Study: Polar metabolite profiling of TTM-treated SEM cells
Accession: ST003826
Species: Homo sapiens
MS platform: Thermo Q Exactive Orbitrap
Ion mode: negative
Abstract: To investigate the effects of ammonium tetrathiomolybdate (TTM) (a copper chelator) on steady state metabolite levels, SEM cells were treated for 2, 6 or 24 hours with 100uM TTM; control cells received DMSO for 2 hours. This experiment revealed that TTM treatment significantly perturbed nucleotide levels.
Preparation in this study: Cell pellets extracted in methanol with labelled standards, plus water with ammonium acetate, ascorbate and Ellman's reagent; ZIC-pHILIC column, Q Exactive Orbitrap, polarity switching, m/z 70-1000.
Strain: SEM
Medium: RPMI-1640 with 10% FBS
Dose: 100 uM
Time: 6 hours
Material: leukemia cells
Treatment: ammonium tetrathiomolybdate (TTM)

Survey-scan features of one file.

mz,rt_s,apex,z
260.922,186,9.9e5,-
317.087,186,4.9e5,-
274.983,186,4.7e5,-
85.029,186,4.0e5,-
264.072,186,3.9e5,-
164.035,186,3.9e5,-
289.056,186,3.7e5,-
345.046,186,3.2e5,-
73.029,186,3.1e5,-
133.994,186,3.0e5,-
314.033,186,2.9e5,-
306.055,186,2.7e5,-
185.154,186,2.1e5,-
365.974,187,3.6e6,-
410.959,187,3.4e6,1
275.040,187,2.4e6,1
147.030,187,1.4e6,-
83.014,187,1.4e6,-
151.963,187,1.3e6,-
171.030,187,1.0e6,-
231.050,187,8.4e5,-
271.045,187,6.8e5,-
282.061,187,5.8e5,-
224.056,187,5.5e5,-
247.045,187,5.1e5,-
285.061,187,5.1e5,-
269.030,187,3.6e5,-
149.993,187,3.5e5,-
393.989,187,3.4e5,-
281.030,187,2.5e5,-
169.050,187,2.3e5,-
71.014,187,2.2e5,-
166.054,189,2.5e6,-
151.051,189,2.4e6,-
136.059,189,5.7e5,-
179.988,189,5.1e5,-
153.988,189,3.6e5,-
223.980,189,2.1e5,-
107.061,190,1.4e6,-
117.019,190,6.5e5,-
165.067,190,5.6e5,-
161.009,190,3.4e5,-
303.072,190,3.2e5,-
186.040,190,2.8e5,-
141.055,190,2.3e5,-
124.991,191,2.7e6,-
243.050,191,1.1e6,-
366.979,191,6.6e5,-
170.009,191,5.0e5,-
322.980,191,3.6e5,-
101.024,191,3.4e5,-
183.102,191,2.8e5,-
166.998,191,2.4e5,-
327.028,192,1.7e6,-
135.030,192,1.4e6,-
184.957,192,9.5e5,-
89.024,192,6.9e5,-
165.055,192,4.0e5,-
315.035,192,2.4e5,-
886.856,193,5.4e5,-
183.077,193,5.1e5,-
325.184,194,3.9e5,-
152.054,194,3.3e5,-
169.061,194,2.8e5,-
876.866,196,1.6e6,1
165.030,196,9.1e5,-
133.040,196,8.2e5,-
167.035,196,7.0e5,-
185.045,196,6.9e5,-
404.928,196,4.6e5,-
608.887,196,3.4e5,-
181.061,196,3.0e5,-
209.009,197,2.6e6,-
448.918,197,1.3e6,-
290.956,197,1.3e6,-
426.984,197,1.2e6,-
427.173,197,7.1e5,-
357.039,197,5.6e5,-
181.991,197,5.4e5,-
150.990,198,1.6e6,-
295.963,198,9.0e5,-
153.987,198,8.9e5,-
335.946,198,6.0e5,-
184.978,198,5.4e5,-
367.970,198,4.5e5,-
99.009,198,4.3e5,-
139.981,198,4.1e5,-
87.008,198,4.1e5,-
145.050,198,3.8e5,-
106.736,199,1.8e6,-
426.286,199,9.1e5,-
193.002,199,4.6e5,-
255.044,199,4.4e5,-
94.990,199,3.4e5,-
106.987,199,2.7e5,-
426.975,200,2.6e6,-
426.889,200,1.2e6,-
140.989,200,6.6e5,-
294.968,200,5.4e5,-
187.024,200,4.4e5,-
